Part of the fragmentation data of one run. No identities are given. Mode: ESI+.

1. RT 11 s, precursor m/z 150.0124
strong (>30%): 105.032 150.010
medium (5-30%): 98.996 130.956 132.925

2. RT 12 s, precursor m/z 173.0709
strong (>30%): 84.955
medium (5-30%): 102.966 103.971 105.032 106.997 119.046 125.009 125.979 127.981 129.018 130.010 130.964 143.024 143.994 145.005 149.984 162.006 165.055
weak (<5%): 120.979 130.905 131.899 135.028 146.025 155.998 167.125

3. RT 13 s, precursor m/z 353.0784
strong (>30%): 353.077
medium (5-30%): 122.921 234.957 236.891 247.993 256.957 282.042 351.156
weak (<5%): 124.840 200.039 216.007 236.966 237.969 239.053 252.970 256.926 258.942 259.975 300.008 300.928 305.029 319.990 325.999 327.998 330.046 330.929 335.057 351.203

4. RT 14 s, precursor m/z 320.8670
strong (>30%): 122.921 236.901
medium (5-30%): 106.947 151.930 177.004 184.970 223.081 235.058 235.961 236.025 237.900 243.083 245.005 247.990 252.015 252.883 253.031 254.972 258.029 271.036 279.975 286.982 292.948 294.005 295.948 295.993 312.041 315.991

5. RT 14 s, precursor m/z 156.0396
strong (>30%): 156.040
medium (5-30%): 110.068
weak (<5%): 82.010 96.964 98.009 98.034 111.017 112.047 113.062 120.021 127.065 128.013 130.061 135.045 138.063 139.043 142.996 144.026 146.029 149.011 150.029 151.005

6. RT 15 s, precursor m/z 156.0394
strong (>30%): 110.067 156.039
medium (5-30%): 95.054 111.019 111.073 120.019 135.025 146.029
weak (<5%): 83.057 98.035 109.048 110.006 110.021 110.040 112.024 114.961 115.042 115.958 116.058 127.034 128.018 130.076 130.996 133.032 138.025 138.051 143.050 150.986

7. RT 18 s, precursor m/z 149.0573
strong (>30%): 149.056
medium (5-30%): 84.042 102.050 105.028 130.047
weak (<5%): 98.010 102.988 103.019 106.039 117.025 117.054 122.001 127.030 130.082 137.000

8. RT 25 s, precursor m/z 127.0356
strong (>30%): 99.039 127.036
medium (5-30%): 80.937 81.028 84.956 85.020 96.026 100.044 101.030 109.030 111.029 113.961 114.041 118.996
weak (<5%): 110.025

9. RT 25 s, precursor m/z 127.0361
strong (>30%): 99.039 127.034
medium (5-30%): 81.027 100.042 109.025
weak (<5%): 84.951 108.039 109.065 110.027

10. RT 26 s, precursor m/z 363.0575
strong (>30%): 129.017 157.011 163.075 165.006 175.032 182.029 191.000 193.035 200.080 201.034 201.083 212.997 218.998 219.016 220.998 227.008 230.107 235.045 240.170 244.096 249.100 277.062 283.075 302.015 327.127 345.063 361.065 361.113

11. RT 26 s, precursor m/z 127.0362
strong (>30%): 81.028 99.040 109.024 127.034
medium (5-30%): 83.044

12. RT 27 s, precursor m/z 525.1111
strong (>30%): 337.104 363.060 365.135
medium (5-30%): 173.048 174.962 175.019 215.971 217.038 218.043 219.014 232.004 259.049 261.030 275.988 277.058 280.027 319.010 349.072 353.093 360.984 364.070 365.042 378.079 381.087 388.086 405.010 416.113 523.105

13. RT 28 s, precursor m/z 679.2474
strong (>30%): 337.106 365.137 366.141
medium (5-30%): 145.048 185.045 268.952 298.917 338.105 357.954 365.070 428.947 465.962
weak (<5%): 182.009 312.085 329.090 364.895 367.134 390.030 406.913 415.108 434.986 448.997 504.975 511.136 513.943 581.209 584.795 639.462

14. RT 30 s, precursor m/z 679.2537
strong (>30%): 337.103 365.139
medium (5-30%): 163.066 296.860 299.076 323.103 338.105 363.277 363.692 366.140 367.115 375.055 377.990 383.073 409.002 442.004 442.987 454.080 465.542 479.574 486.964 529.019 531.129 538.900 546.942 581.868
weak (<5%): 185.040 547.124

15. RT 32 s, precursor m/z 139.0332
strong (>30%): 139.035
medium (5-30%): 97.062 121.037 126.021 127.029
weak (<5%): 123.078 131.038

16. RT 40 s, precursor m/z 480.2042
strong (>30%): 166.084
medium (5-30%): 120.076 167.072 168.086 203.013 213.046 247.058 277.066 285.073 290.137 293.154 299.052 331.060 333.016 336.952 337.107 338.107 373.967 378.094 467.127 478.107
weak (<5%): 149.056 312.931 360.207 360.982 372.069 421.040 467.333

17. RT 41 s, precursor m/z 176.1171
strong (>30%): 176.117
medium (5-30%): 84.954 113.065 140.037 141.051 157.013 173.007

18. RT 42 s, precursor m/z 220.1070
strong (>30%): 176.115
medium (5-30%): 177.118 220.107
weak (<5%): 82.060 95.055 115.046 116.993 132.082 209.046 209.061

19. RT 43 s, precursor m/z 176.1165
strong (>30%): 176.115
medium (5-30%): 138.004 139.072 166.052 167.018 174.044

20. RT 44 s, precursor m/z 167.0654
strong (>30%): 167.066
medium (5-30%): 84.954 102.969 105.032 120.076 123.042 125.981 138.019 143.991 151.019 156.027
weak (<5%): 155.001 163.006

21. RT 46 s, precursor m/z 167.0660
strong (>30%): 167.066
medium (5-30%): 84.954 102.965 105.030 123.040 125.984 135.045 143.996 145.005 151.077 159.044 163.021 164.017
weak (<5%): 121.099

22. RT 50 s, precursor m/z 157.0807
strong (>30%): 157.080
medium (5-30%): 83.041 88.961 99.038 114.125 119.033 121.093 128.955 133.976 146.951

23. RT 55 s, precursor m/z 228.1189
strong (>30%): 228.122
medium (5-30%): 95.043 98.969 105.026 128.950 138.020 142.081 148.099 149.002 149.060 154.051 155.967 156.000 163.942 167.075 179.139 191.035 192.000 199.005 204.952 207.038 209.040 209.083

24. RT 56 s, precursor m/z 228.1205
strong (>30%): 228.118
medium (5-30%): 84.951 122.113 145.922 163.943 167.030 187.025 188.131 199.057 209.034
weak (<5%): 211.092 215.019

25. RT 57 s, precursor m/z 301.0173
strong (>30%): 221.057 223.056
medium (5-30%): 105.029 167.103 181.045 185.086 186.086 186.108 202.101 222.062 225.010 233.085 264.033 291.071
weak (<5%): 170.933 187.088 206.033 208.945 209.016 219.029 245.021 270.998 271.120 299.156

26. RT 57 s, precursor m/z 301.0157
strong (>30%): 221.056
medium (5-30%): 185.079 186.087 219.044 222.059 223.056 301.015
weak (<5%): 117.940 153.046 157.059 169.072 181.004 187.067 193.002 197.094 200.055 204.032 205.036 211.109 228.000 233.045 241.056 244.001 255.152 257.086 272.076 275.046 280.941

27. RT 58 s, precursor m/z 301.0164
strong (>30%): 221.059
medium (5-30%): 186.087 204.035 222.058 223.054 301.014
weak (<5%): 185.072 185.960 219.037 241.128

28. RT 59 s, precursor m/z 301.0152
strong (>30%): 221.058
medium (5-30%): 157.083 185.081 186.088 187.094 221.023 222.061 223.056 301.016
weak (<5%): 114.056 131.066 169.047 173.013 180.033 188.028 204.033 224.961 231.126 233.081 235.111 237.152 244.083 244.988 247.132 279.061 299.108

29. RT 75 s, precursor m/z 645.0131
strong (>30%): 337.118 645.007
medium (5-30%): 129.050 133.059 149.059 187.087 237.062 295.050 342.971 442.890 448.996 463.808 466.172 470.058 471.474 505.065 507.012 511.978 535.787 544.978 552.995 566.026 600.005 609.923 614.907 624.694 643.120

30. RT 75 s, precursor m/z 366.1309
strong (>30%): 200.992 247.044 276.964 279.013 287.091 315.942 319.088 322.177 361.059 364.148

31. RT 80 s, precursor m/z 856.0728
strong (>30%): 235.058
medium (5-30%): 233.081 234.072 236.052 341.193 453.078 514.918 567.508 624.913 634.964 644.009 659.926 664.990 683.373 687.847 691.841 717.580 719.807 725.460 738.910 802.802
weak (<5%): 296.872 337.109 632.930 636.803 641.834 711.995 746.891

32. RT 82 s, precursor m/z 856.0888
strong (>30%): 233.078 235.056 644.009
medium (5-30%): 195.130 236.060 236.088 351.070 379.435 412.093 414.909 482.932 491.107 501.020 520.850 532.887 537.510 552.956 565.039 566.721 572.948 622.023 643.942 645.002 711.989 745.034 753.784
weak (<5%): 397.983 482.891

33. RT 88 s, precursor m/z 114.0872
strong (>30%): 114.086
medium (5-30%): 90.943
weak (<5%): 108.958

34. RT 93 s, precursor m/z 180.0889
strong (>30%): 171.083 180.089
medium (5-30%): 118.043 125.096 127.049 139.950 140.977 159.030 163.038 172.971

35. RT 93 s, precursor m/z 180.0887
strong (>30%): 171.084 180.089
medium (5-30%): 143.104 144.056 161.057 170.062
weak (<5%): 107.075 133.007 138.145 139.960 141.018 154.040 158.969

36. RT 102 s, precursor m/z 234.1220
strong (>30%): 190.134 213.923
medium (5-30%): 95.062 96.072 113.958 145.063 161.008 164.979 172.102 175.053 198.009 204.980 231.009

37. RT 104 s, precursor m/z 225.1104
strong (>30%): 225.108
medium (5-30%): 105.031 113.964 184.971 204.964
weak (<5%): 83.077 86.091 93.065 113.992 140.080 141.971 149.029 166.051 172.973 179.981 183.058 196.984 197.074 200.986 203.008 205.088 207.050 207.096 207.965 219.008 219.142 221.029 223.108

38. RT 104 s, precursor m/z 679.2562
strong (>30%): 337.108 365.134
medium (5-30%): 338.107 339.117 366.144 468.951 557.513 622.027
weak (<5%): 196.118 227.024 243.078 244.103 297.051 365.085 373.127 411.055 417.972 452.920 458.075 487.999 515.096 523.112 525.080 557.020 562.645 580.843 586.121 604.272

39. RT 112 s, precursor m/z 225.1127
strong (>30%): 225.109
medium (5-30%): 131.008 133.039 143.030 145.086 161.963 163.939 167.108 178.074 179.067 182.069 183.090 187.029 189.092 207.140 213.029

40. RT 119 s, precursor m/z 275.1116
strong (>30%): 275.111
medium (5-30%): 130.044 136.073 162.024 184.991 195.048 197.025 202.105 213.973 217.062 251.082 257.003 257.899 265.094 268.933 273.136
weak (<5%): 198.110 232.061 272.187

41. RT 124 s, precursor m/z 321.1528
strong (>30%): 303.138 321.151
medium (5-30%): 159.104 230.076 241.039 246.101 283.178
weak (<5%): 170.043 181.049 192.118 207.015 208.137 288.977 305.167 318.001

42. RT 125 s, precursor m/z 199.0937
strong (>30%): 199.093
medium (5-30%): 83.043 106.032 144.042 151.121 159.940 161.055 167.016 181.081 189.036 196.049
weak (<5%): 117.049 117.062 146.059 179.002 183.103

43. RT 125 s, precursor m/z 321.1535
strong (>30%): 303.142 321.154
medium (5-30%): 220.084 304.146
weak (<5%): 155.067 165.018 175.036 175.098 176.115 183.096 188.987 189.072 199.090 203.035 212.057 225.064 234.111 246.052 251.085 262.064 267.076 276.115 288.087 303.056 304.118 318.319 319.139 319.227

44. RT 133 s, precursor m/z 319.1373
strong (>30%): 319.134
medium (5-30%): 98.969 144.038 151.106 156.077 200.020 208.946 216.086 233.026 245.034 261.134 277.067 279.113 283.124 302.120 303.138 317.118
weak (<5%): 90.052 149.016 164.099 200.981 209.040 239.059 258.087 259.067 276.162 302.096 317.200

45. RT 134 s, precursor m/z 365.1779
strong (>30%): 347.168 365.181
medium (5-30%): 167.068 363.217
weak (<5%): 141.078 155.074 163.036 174.107 176.114 180.091 181.064 195.029 225.086 241.090 243.113 263.118 265.065 287.134 290.003 303.126 304.165 311.075 314.060 320.196 324.191 331.115 346.164 348.179

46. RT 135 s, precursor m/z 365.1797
strong (>30%): 347.169 365.179
medium (5-30%): 254.102 322.228 332.167 348.173 363.155
weak (<5%): 147.041 170.077 175.061 176.112 193.089 201.075 202.101 217.103 240.068 247.047 249.062 256.106 269.081 288.176 289.159 314.116 315.095 327.102 339.065 341.108 361.880

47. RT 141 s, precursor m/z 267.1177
strong (>30%): 267.118
medium (5-30%): 85.060 99.042 125.055 131.002 139.036 139.073 139.108 140.079 154.062 158.059 159.077 161.128 163.039 165.089 169.082 187.082 206.090 207.138 215.054 218.072 233.076 243.139 249.120 250.075 251.050 252.953 265.196

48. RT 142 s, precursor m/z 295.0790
strong (>30%): 295.076
medium (5-30%): 90.947 95.079 134.987 137.054 145.043 152.062 153.093 159.008 166.060 188.076 193.065 194.063 214.056 225.985 231.092 239.117 249.048 249.155 250.068 258.079 260.088 260.127 277.073 277.152 284.134 293.151 293.188

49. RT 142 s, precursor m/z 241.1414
strong (>30%): 241.141
medium (5-30%): 111.077 113.055 121.098 123.090 125.059 126.050 144.088 150.085 153.128 155.066 156.074 162.066 167.072 169.056 177.095 178.096 182.054 190.029 195.078 204.113 205.040 207.061 208.019 214.030 219.040 219.061 221.076

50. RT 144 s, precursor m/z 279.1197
strong (>30%): 279.121
weak (<5%): 139.032 155.023 165.052 167.114 172.071 173.078 176.106 179.097 200.050 204.080 205.084 205.923 207.135 211.061 214.003 217.067 223.103 226.984 245.156 247.105 255.048 255.901 256.065 269.095

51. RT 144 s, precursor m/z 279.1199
strong (>30%): 279.119
weak (<5%): 123.076 141.955 149.989 156.066 164.061 182.114 187.972 189.122 194.035 203.105 206.105 207.054 211.045 219.098 222.109 249.025 251.065 251.122 261.112 263.136 266.097 267.064 271.084 273.136 277.108 277.132

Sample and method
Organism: Homo sapiens
Acquired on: maXis
Study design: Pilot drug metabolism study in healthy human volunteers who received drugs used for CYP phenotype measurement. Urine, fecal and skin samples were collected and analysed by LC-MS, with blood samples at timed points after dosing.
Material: skin
Clinical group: healthy
Data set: DrugMetabolism
